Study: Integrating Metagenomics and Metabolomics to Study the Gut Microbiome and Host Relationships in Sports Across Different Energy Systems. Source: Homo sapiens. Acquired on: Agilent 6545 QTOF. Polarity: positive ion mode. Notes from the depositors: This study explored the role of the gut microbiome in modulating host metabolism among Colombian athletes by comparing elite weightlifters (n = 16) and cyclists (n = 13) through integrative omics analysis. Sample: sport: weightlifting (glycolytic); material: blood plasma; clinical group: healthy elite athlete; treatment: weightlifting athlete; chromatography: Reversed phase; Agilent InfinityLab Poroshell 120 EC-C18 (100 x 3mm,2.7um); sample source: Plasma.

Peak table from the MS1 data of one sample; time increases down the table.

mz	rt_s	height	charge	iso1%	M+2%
691.014	66	1.6e3	-	-	-
114.094	67	1.4e3	-	-	-
271.075	68	1.9e3	-	-	-
99.959	68	1.2e3	-	-	-
151.061	69	4.2e3	-	-	-
161.078	69	1.7e3	-	-	-
152.070	70	1.3e3	-	-	-
110.035	71	1.3e3	-	-	-
137.045	71	1.2e3	-	-	-
353.267	73	1.2e3	-	-	-
367.150	76	1.6e3	-	-	-
118.943	77	1.3e3	-	-	-
192.066	78	2.4e3	-	-	-
247.109	78	1.6e3	-	-	-
121.073	78	1.2e3	-	-	-
146.060	79	7.5e3	-	-	-
120.045	79	3.1e3	-	-	-
136.076	80	4.5e3	-	-	-
112.051	81	2.3e3	-	-	-
174.055	81	1.2e3	-	-	-
104.069	82	3.2e3	-	-	-
104.077	82	2.3e3	-	-	-
117.057	82	2.2e3	-	-	-
209.092	82	1.6e3	-	-	-
385.083	82	1.3e3	-	-	-
104.086	82	1.2e3	-	-	-
102.046	83	8.0e3	-	-	-
105.070	83	5.1e3	-	-	-
121.064	83	3.9e3	-	-	-
511.089	83	2.9e3	1	41	-
149.060	83	2.6e3	-	-	-
119.089	83	1.6e3	-	-	-
101.039	83	1.5e3	-	-	-
121.105	84	4.8e3	-	-	-
77.063	84	2.3e3	-	-	-
93.070	84	1.6e3	-	-	-
302.038	85	1.3e3	-	-	-
137.046	86	1.2e3	-	-	-
290.162	87	1.3e3	-	-	-
315.113	88	2.3e3	-	-	-
60.987	89	7.0e3	-	-	-
77.941	89	1.5e3	-	-	-
132.077	91	3.8e3	-	-	-
100.957	93	1.7e3	-	-	-
102.948	97	1.7e3	-	-	-
99.958	99	1.4e3	-	-	-
138.067	100	4.5e3	-	-	-
72.946	100	2.5e3	-	-	-
163.061	100	1.3e3	-	-	-
156.975	101	1.2e3	-	-	-
157.006	102	1.6e3	-	-	-
121.072	103	1.4e3	-	-	-
106.942	104	3.1e3	-	-	-
67.999	104	1.5e3	-	-	-
117.935	104	1.4e3	-	-	-
180.088	105	3.7e3	-	-	-
384.115	105	1.8e3	-	-	-
87.924	105	1.6e3	-	-	-
118.098	106	1.3e3	-	-	-
105.935	109	4.9e3	-	-	-
381.298	109	1.2e3	-	-	-
73.945	111	7.0e3	-	-	-
232.154	111	5.9e3	-	-	-
97.008	112	1.7e3	-	-	-
88.932	113	7.2e3	-	-	-
79.006	113	1.3e3	-	-	-
55.935	115	3.0e3	-	-	-
114.066	116	1.2e3	-	-	-
165.055	118	1.9e3	-	-	-
98.060	119	3.1e3	-	-	-
143.118	120	1.2e3	-	-	-
106.992	122	2.6e3	-	-	-
315.098	122	1.9e3	-	-	-
115.059	123	1.6e3	-	-	-
60.995	124	1.2e3	-	-	-
156.974	125	1.5e3	-	-	-
102.947	126	1.5e3	-	-	-
195.113	130	5.2e3	-	-	-
315.101	130	1.4e3	-	-	-
293.115	131	1.5e3	-	-	-
71.950	131	1.2e3	-	-	-
85.945	134	2.1e3	-	-	-
88.952	137	1.7e3	-	-	-
79.006	137	1.3e3	-	-	-
181.072	141	3.8e3	-	-	-
124.051	141	2.5e3	-	-	-
114.091	142	2.0e3	-	-	-
75.974	144	1.3e3	-	-	-
158.083	147	1.6e3	-	-	-
189.088	148	6.2e3	-	-	-
189.100	148	5.0e3	-	-	-
127.054	148	4.8e3	-	-	-
116.050	148	4.2e3	-	-	-
103.054	148	4.1e3	-	-	-
77.039	148	3.0e3	-	-	-
147.087	148	2.9e3	-	-	-
550.099	148	2.8e3	-	-	-
105.070	148	2.8e3	-	-	-
409.186	148	2.6e3	1	29	-
157.076	148	2.5e3	-	-	-
140.049	148	2.5e3	-	-	-
754.189	148	2.2e3	-	-	-
128.050	148	2.0e3	-	-	-
227.080	148	1.9e3	-	-	-
145.107	148	1.8e3	-	-	-
116.070	148	1.5e3	-	-	-
463.105	149	3.4e3	-	-	-
147.076	149	2.4e3	-	-	-
141.058	149	2.0e3	-	-	-
129.056	149	1.2e3	-	-	-
100.957	151	1.3e3	-	-	-
97.008	154	2.1e3	-	-	-
959.965	154	1.6e3	-	-	-
201.159	156	1.3e3	-	-	-
67.998	156	1.2e3	-	-	-
160.085	157	1.4e3	-	-	-
72.946	158	2.7e3	-	-	-
117.935	158	2.0e3	-	-	-
89.940	161	2.2e3	-	-	-
132.101	161	1.6e3	-	-	-
102.091	163	2.8e3	-	-	-
132.045	163	1.8e3	-	-	-
275.049	166	3.3e3	-	-	-
162.055	166	1.4e3	-	-	-
70.942	168	2.8e3	-	-	-
485.359	168	1.4e3	1	46	-
123.117	169	1.3e3	-	-	-
170.915	169	1.2e3	-	-	-
244.155	170	3.1e3	-	-	-
102.013	172	1.6e3	-	-	-
79.014	172	1.2e3	-	-	-
71.940	173	3.6e3	-	-	-
134.060	174	1.8e3	-	-	-
132.044	174	1.3e3	-	-	-
116.975	176	1.2e3	-	-	-
143.073	177	7.1e3	-	-	-
170.060	177	5.1e3	1	13	-
142.065	177	4.3e3	-	-	-
115.054	177	4.1e3	-	-	-
117.057	177	3.6e3	-	-	-
117.070	177	1.6e3	-	-	-
136.062	177	1.2e3	-	-	-
67.998	181	1.3e3	-	-	-
120.081	182	2.7e3	-	-	-
197.129	182	2.1e3	-	-	-
72.985	182	1.3e3	-	-	-
692.019	184	1.2e3	-	-	-
75.974	185	1.5e3	-	-	-
122.054	186	1.4e3	-	-	-
246.170	187	3.3e3	-	-	-
128.951	187	1.4e3	-	-	-
190.090	187	1.3e3	-	-	-
195.088	190	2.6e3	-	-	-
174.009	190	1.2e3	-	-	-
72.946	191	2.6e3	-	-	-
187.097	193	2.5e3	-	-	-
105.045	193	1.3e3	-	-	-
77.039	194	6.0e3	1	12	-
302.197	194	2.1e3	1	25	-
95.049	194	1.2e3	-	-	-
157.006	195	1.3e3	-	-	-
123.117	196	3.0e3	-	-	-
202.108	197	2.8e3	-	-	-
293.191	197	1.2e3	2	44	-
102.092	198	3.6e3	-	-	-
129.067	199	1.3e3	-	-	-
287.101	200	3.5e3	-	-	-
136.075	200	1.7e3	-	-	-
147.077	200	1.4e3	-	-	-
541.347	201	1.2e3	-	-	-
93.984	203	2.5e3	-	-	-
327.201	204	1.4e3	-	-	-
72.954	205	2.3e3	-	-	-
120.081	206	1.2e3	-	-	-
174.186	208	1.6e3	-	-	-
340.260	212	1.4e3	-	-	-
599.390	216	1.4e3	-	-	-
280.154	220	4.0e3	-	-	-
371.228	220	2.8e3	1	21	-
388.254	220	1.9e3	-	-	-
685.390	220	1.4e3	1	33	-
121.072	223	1.5e3	-	-	-
130.066	224	1.4e3	-	-	-
118.098	224	1.2e3	-	-	-
77.039	225	1.7e3	-	-	-
99.967	227	1.5e3	-	-	-
709.938	227	1.2e3	-	-	-
102.091	228	2.0e3	-	-	-
302.196	228	1.3e3	-	-	-
599.390	229	3.1e3	-	-	-
432.281	234	4.6e3	1	28	-
173.108	234	1.7e3	-	-	-
415.254	235	3.0e3	1	24	-
212.118	236	3.0e3	-	-	-
118.097	237	1.2e3	-	-	-
156.975	241	1.2e3	-	-	-
530.788	242	1.6e3	-	-	-
79.006	242	1.3e3	-	-	-
75.974	243	1.5e3	-	-	-
56.943	244	1.2e3	-	-	-
